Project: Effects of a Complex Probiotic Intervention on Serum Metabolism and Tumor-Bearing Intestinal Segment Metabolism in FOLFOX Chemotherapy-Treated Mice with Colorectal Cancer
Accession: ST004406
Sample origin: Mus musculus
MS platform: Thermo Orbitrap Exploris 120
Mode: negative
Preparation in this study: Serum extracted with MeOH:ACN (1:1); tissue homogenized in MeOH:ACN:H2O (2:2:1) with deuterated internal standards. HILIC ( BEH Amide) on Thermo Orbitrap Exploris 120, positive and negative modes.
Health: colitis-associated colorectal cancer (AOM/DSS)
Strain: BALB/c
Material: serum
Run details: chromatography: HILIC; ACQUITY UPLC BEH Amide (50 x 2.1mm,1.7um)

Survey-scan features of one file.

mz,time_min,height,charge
1073.621,1.85,9.7e5,1
612.258,1.85,8.5e5,1
636.302,1.85,7.0e5,1
628.231,1.85,5.7e5,-
571.334,1.85,4.3e5,-
132.867,1.85,3.8e5,-
639.277,1.85,3.5e5,-
259.012,1.85,3.3e5,-
608.354,1.85,2.9e5,-
736.333,1.85,2.8e5,-
985.655,1.85,2.0e5,-
172.957,1.85,2.0e5,-
1135.614,1.85,1.9e5,-
122.024,1.85,1.3e5,-
1076.638,1.86,1.4e6,-
638.438,1.86,1.3e6,1
588.258,1.86,8.7e5,-
273.169,1.86,8.2e5,-
604.232,1.86,6.1e5,-
590.254,1.86,5.9e5,-
630.227,1.86,4.4e5,-
983.642,1.86,3.9e5,1
652.278,1.86,3.6e5,1
494.322,1.86,3.3e5,-
570.337,1.86,2.8e5,-
631.250,1.86,2.4e5,-
88.004,1.86,2.1e5,-
609.356,1.86,1.9e5,-
622.369,1.86,1.8e5,-
541.325,1.86,1.8e5,-
552.283,1.86,1.7e5,-
86.024,1.86,1.5e5,-
1037.654,1.86,1.4e5,-
151.006,1.87,1.3e6,-
660.347,1.87,1.3e6,1
652.320,1.87,1.0e6,1
612.302,1.87,9.7e5,1
409.234,1.87,9.7e5,1
156.990,1.87,7.9e5,-
226.082,1.87,7.2e5,-
1019.606,1.87,7.1e5,1
155.001,1.87,7.0e5,-
676.321,1.87,6.9e5,1
959.642,1.87,6.0e5,1
628.277,1.87,5.8e5,1
606.230,1.87,5.2e5,-
659.511,1.87,4.6e5,1
537.328,1.87,4.6e5,-
636.419,1.87,4.6e5,-
262.058,1.87,4.6e5,-
217.061,1.87,4.3e5,-
161.081,1.87,3.4e5,-
566.345,1.87,3.2e5,-
564.329,1.87,3.0e5,-
286.103,1.87,2.9e5,-
491.236,1.87,2.6e5,-
624.423,1.87,2.1e5,-
844.602,1.87,1.9e5,-
193.001,1.87,1.6e5,-
888.686,1.87,1.6e5,-
995.606,1.88,5.7e5,-
277.081,1.88,5.5e5,-
576.329,1.88,4.3e5,-
613.383,1.88,4.3e5,-
450.298,1.88,4.1e5,-
712.331,1.88,3.9e5,-
211.108,1.88,3.1e5,-
1043.606,1.88,3.1e5,-
528.284,1.88,2.9e5,-
615.277,1.88,2.6e5,-
106.041,1.88,1.9e5,-
628.322,1.89,1.8e6,-
572.347,1.89,1.8e6,1
1099.627,1.89,9.9e5,1
1145.676,1.89,8.3e5,1
708.347,1.89,7.6e5,-
540.328,1.89,7.5e5,-
1124.637,1.89,7.0e5,-
630.372,1.89,5.9e5,-
931.612,1.89,4.1e5,-
248.094,1.89,3.9e5,-
588.359,1.89,3.7e5,-
611.369,1.89,3.5e5,-
269.149,1.89,2.1e5,-
214.107,1.89,2.1e5,-
88.040,1.89,2.0e5,-
201.112,1.90,1.7e6,-
777.572,1.90,1.4e6,1
1054.662,1.90,1.1e6,1
552.329,1.90,1.1e6,-
552.306,1.90,1.1e6,-
460.282,1.90,9.3e5,-
684.346,1.90,9.2e5,-
103.035,1.90,6.0e5,-
131.034,1.90,4.4e5,-
1023.638,1.90,4.0e5,-
632.352,1.90,2.8e5,-
277.216,1.90,2.5e5,-
269.247,1.90,2.4e5,-
83.025,1.90,1.6e5,-
528.306,1.91,1.5e6,-
664.378,1.91,1.5e6,-
98.024,1.91,1.1e6,-
680.351,1.91,8.2e5,-
437.265,1.91,7.4e5,-
123.901,1.91,3.9e5,-
967.549,1.92,1.6e6,1
897.543,1.92,1.5e6,1
293.174,1.92,1.1e6,-
565.360,1.92,7.6e5,-
73.029,1.92,6.7e5,-
594.375,1.92,5.7e5,-
236.104,1.92,4.2e5,-
612.383,1.92,4.1e5,-
221.640,1.93,1.4e6,-
1123.687,1.93,8.7e5,-
253.216,1.93,6.4e5,-
496.245,1.93,4.3e5,-
99.008,1.93,4.1e5,-
109.040,1.93,3.9e5,-
583.332,1.94,1.7e6,-
1079.667,1.94,6.7e5,-
600.328,1.96,1.2e6,-
855.498,1.97,1.7e6,1
566.345,1.97,9.5e5,-
214.021,1.97,9.3e5,-
282.251,1.97,8.9e5,-
564.329,1.97,8.4e5,-
660.347,1.97,8.0e5,-
219.174,1.97,3.9e5,-
1063.689,1.98,1.0e6,-
119.298,1.98,8.3e5,-
646.357,1.98,8.2e5,-
676.320,1.98,7.2e5,-
494.322,1.98,6.3e5,-
544.314,1.98,5.4e5,-
433.235,1.98,4.1e5,-
97.040,1.98,3.0e5,-
786.401,1.99,1.4e6,-
95.615,1.99,1.4e6,-
537.328,1.99,1.3e6,1
116.631,1.99,1.2e6,-
576.329,1.99,1.1e6,-
555.393,1.99,8.0e5,-
792.428,1.99,8.0e5,-
138.587,1.99,7.5e5,-
158.081,1.99,4.5e5,-
221.065,1.99,3.1e5,-
781.498,1.99,2.3e5,-
112.051,1.99,2.0e5,-
409.234,2.00,1.4e6,1
92.837,2.00,1.0e6,-
831.500,2.00,9.9e5,-
1047.657,2.00,7.8e5,-
904.563,2.00,7.1e5,-
999.637,2.00,5.5e5,1
133.050,2.00,3.4e5,-
269.247,2.00,2.2e5,-
652.320,2.01,1.4e6,1
901.540,2.01,1.2e6,-
568.394,2.01,1.1e6,1
119.034,2.01,1.1e6,-
117.055,2.01,1.0e6,-
807.499,2.01,1.0e6,1
798.380,2.01,7.4e5,-
158.060,2.01,6.0e5,-
559.325,2.01,5.3e5,-
915.518,2.01,4.6e5,-
123.901,2.01,3.6e5,-
641.087,2.01,3.0e5,-
186.087,2.01,3.0e5,-
211.108,2.01,2.3e5,-
214.107,2.01,2.1e5,-
241.216,2.01,1.7e5,-
810.524,2.02,1.5e6,1
494.359,2.02,1.3e6,-
809.514,2.02,1.3e6,-
498.260,2.02,5.5e5,-
516.283,2.02,5.2e5,-
528.285,2.02,4.9e5,-
303.049,2.02,3.8e5,-
151.060,2.02,3.5e5,-
272.087,2.02,2.8e5,-
245.092,2.02,2.4e5,-
466.292,2.03,1.3e6,-
947.604,2.03,9.2e5,1
570.339,2.03,7.4e5,-
92.033,2.03,5.3e5,-
617.271,2.03,4.8e5,-
330.067,2.03,4.2e5,-
583.338,2.03,2.7e5,-
596.390,2.03,2.4e5,-
538.351,2.03,1.8e5,-
305.046,2.03,1.3e5,-
142.050,2.03,1.2e5,-
254.062,2.03,1.1e5,-
329.168,2.04,9.5e5,-
929.558,2.04,9.4e5,-
561.254,2.04,7.3e5,-
516.320,2.04,7.3e5,-
659.343,2.04,7.1e5,-
249.077,2.04,6.3e5,-
543.339,2.04,6.3e5,-
720.356,2.04,5.0e5,-
905.563,2.04,4.7e5,-
275.056,2.04,4.1e5,-
529.288,2.04,3.6e5,-
786.525,2.04,3.6e5,1
550.209,2.04,3.3e5,-
297.242,2.04,2.4e5,-
379.085,2.04,1.7e5,-
247.062,2.04,1.6e5,-
417.320,2.04,1.4e5,-
474.261,2.05,8.3e5,-
537.254,2.05,7.8e5,-
610.370,2.05,6.3e5,1
553.228,2.05,5.7e5,-
510.235,2.05,4.8e5,-
464.313,2.05,4.3e5,-
146.982,2.05,3.5e5,-
174.001,2.05,3.5e5,-
788.539,2.05,3.1e5,-
215.041,2.05,3.1e5,-
325.030,2.05,1.5e5,-
612.386,2.07,1.6e6,1
115.020,2.07,1.4e6,-
190.051,2.07,9.3e5,-
179.055,2.07,7.2e5,-
270.974,2.07,6.8e5,-
291.056,2.07,6.4e5,1
277.023,2.07,5.2e5,-
450.261,2.07,4.4e5,-
923.502,2.07,3.4e5,1
114.024,2.07,3.2e5,-
632.353,2.07,2.9e5,-
925.516,2.07,2.8e5,-
927.536,2.07,2.7e5,-
846.581,2.07,2.0e5,-
269.978,2.07,1.9e5,-
587.364,2.07,1.8e5,-
189.975,2.07,1.8e5,-
925.745,2.07,1.8e5,-
189.054,2.07,1.7e5,-
582.321,2.07,1.6e5,-
656.355,2.07,1.3e5,-
313.118,2.07,1.2e5,-
313.050,2.07,1.2e5,-
269.086,2.07,1.0e5,-
817.576,2.07,9.0e4,-
89.046,2.08,1.0e6,-
197.807,2.08,9.7e5,-
89.002,2.08,9.7e5,-
71.013,2.08,8.1e5,-
195.810,2.08,6.6e5,-
119.946,2.08,4.0e5,-
672.349,2.08,3.9e5,-
288.984,2.08,3.8e5,-
397.071,2.08,3.5e5,-
199.804,2.08,2.6e5,-
92.927,2.08,2.1e5,-
162.939,2.08,1.7e5,-
121.943,2.08,1.7e5,-
148.979,2.08,1.6e5,-
72.993,2.08,1.5e5,-
396.075,2.08,1.5e5,-
261.045,2.08,1.3e5,-
438.297,2.09,1.4e6,-
297.206,2.09,2.5e5,-
145.050,2.09,2.3e5,-
542.344,2.09,1.8e5,-
162.956,2.09,1.7e5,-
279.039,2.09,1.5e5,-
789.545,2.09,1.4e5,-
791.588,2.09,1.2e5,-
172.018,2.09,1.2e5,-
144.066,2.10,1.2e6,-
303.125,2.10,2.8e5,-
377.195,2.10,2.7e5,-
295.190,2.10,2.7e5,-
279.997,2.10,1.2e5,-
417.117,2.11,1.1e6,-
618.338,2.11,8.6e5,1
648.349,2.11,6.5e5,-
305.141,2.11,5.2e5,-
330.202,2.11,4.9e5,-
247.012,2.11,4.0e5,-
877.541,2.11,2.8e5,-
621.313,2.11,1.9e5,-
323.185,2.11,1.5e5,-
683.098,2.11,1.0e5,-
287.988,2.11,9.6e4,-
246.980,2.11,8.0e4,-
135.030,2.11,7.8e4,-
234.975,2.11,7.8e4,-
171.026,2.12,8.0e5,-
295.128,2.12,6.2e5,-
273.169,2.12,2.8e5,-
187.001,2.12,2.5e5,-
620.353,2.12,2.1e5,-
252.979,2.12,1.3e5,-
245.092,2.12,1.1e5,-
274.060,2.12,6.6e4,-
319.226,2.12,6.2e4,-
177.039,2.12,6.0e4,-
311.221,2.12,5.8e4,-
90.009,2.12,5.8e4,-
346.076,2.13,9.6e5,-
368.058,2.13,8.8e5,-
384.032,2.13,4.2e5,-
540.271,2.13,4.2e5,-
341.039,2.13,3.6e5,-
395.094,2.13,3.3e5,-
285.206,2.13,3.1e5,-
407.278,2.13,2.1e5,1
113.024,2.13,1.8e5,-
295.226,2.13,1.4e5,-
467.299,2.13,1.2e5,-
162.982,2.13,1.1e5,-
85.029,2.13,1.0e5,-
122.024,2.13,9.4e4,-
129.055,2.13,9.3e4,-
328.235,2.13,8.9e4,-
186.087,2.13,8.1e4,-
249.077,2.14,9.3e5,-
381.098,2.14,7.4e5,-
628.380,2.14,6.7e5,-
248.081,2.14,2.1e5,-
601.346,2.14,2.0e5,-
574.325,2.14,1.5e5,-
121.029,2.14,1.3e5,-
205.159,2.14,7.0e4,-
298.245,2.14,5.8e4,-
241.092,2.14,5.8e4,-
197.117,2.14,5.4e4,-
299.258,2.14,5.2e4,-
516.271,2.16,6.0e5,-
151.060,2.16,4.0e5,-
222.076,2.16,2.1e5,-
281.174,2.16,1.9e5,1
619.455,2.16,1.8e5,1
131.071,2.16,1.1e5,-
240.035,2.16,7.4e4,-
83.025,2.16,4.7e4,-
203.022,2.16,4.2e4,-
187.096,2.16,4.2e4,-
108.901,2.16,4.0e4,-
155.009,2.17,1.4e6,-
111.019,2.17,7.7e5,-
239.986,2.17,5.6e5,-
156.990,2.17,4.3e5,-
594.339,2.17,4.1e5,1
296.072,2.17,3.9e5,-
216.980,2.17,3.7e5,-
269.053,2.17,1.3e5,-
845.607,2.17,6.5e4,-
871.687,2.17,6.4e4,-
88.004,2.17,6.3e4,-
182.988,2.17,5.9e4,-
762.582,2.17,5.3e4,-
233.076,2.17,4.6e4,-
153.991,2.17,4.3e4,-
257.938,2.17,3.9e4,-
116.972,2.17,3.1e4,-
445.075,2.18,2.1e5,-
112.051,2.18,1.4e5,-
311.185,2.18,1.2e5,-
173.025,2.18,9.9e4,-
607.346,2.18,8.5e4,-
199.133,2.18,4.0e4,-
171.138,2.18,3.2e4,-
84.990,2.18,2.4e4,-
141.016,2.19,1.7e6,1
570.339,2.19,1.2e6,1
283.190,2.19,1.0e6,1
215.072,2.19,5.7e5,-
215.053,2.19,3.3e5,-
245.083,2.19,1.9e5,-
600.350,2.19,1.6e5,-
230.996,2.19,1.4e5,-
231.026,2.19,1.3e5,-
596.354,2.19,1.0e5,-
546.295,2.19,9.9e4,-
241.118,2.19,9.6e4,-
573.313,2.19,8.8e4,-
116.928,2.19,6.9e4,-
614.365,2.19,6.7e4,-
97.040,2.19,6.6e4,-
508.071,2.19,6.6e4,-
99.008,2.19,6.5e4,-
635.281,2.19,5.8e4,-
262.024,2.19,5.2e4,-
255.821,2.19,5.1e4,-
418.324,2.19,4.5e4,-
331.263,2.19,3.5e4,-
171.831,2.19,3.4e4,-
243.967,2.19,3.4e4,-
228.204,2.19,3.0e4,-
206.020,2.19,3.0e4,-
218.093,2.19,2.6e4,-
114.936,2.19,2.4e4,-
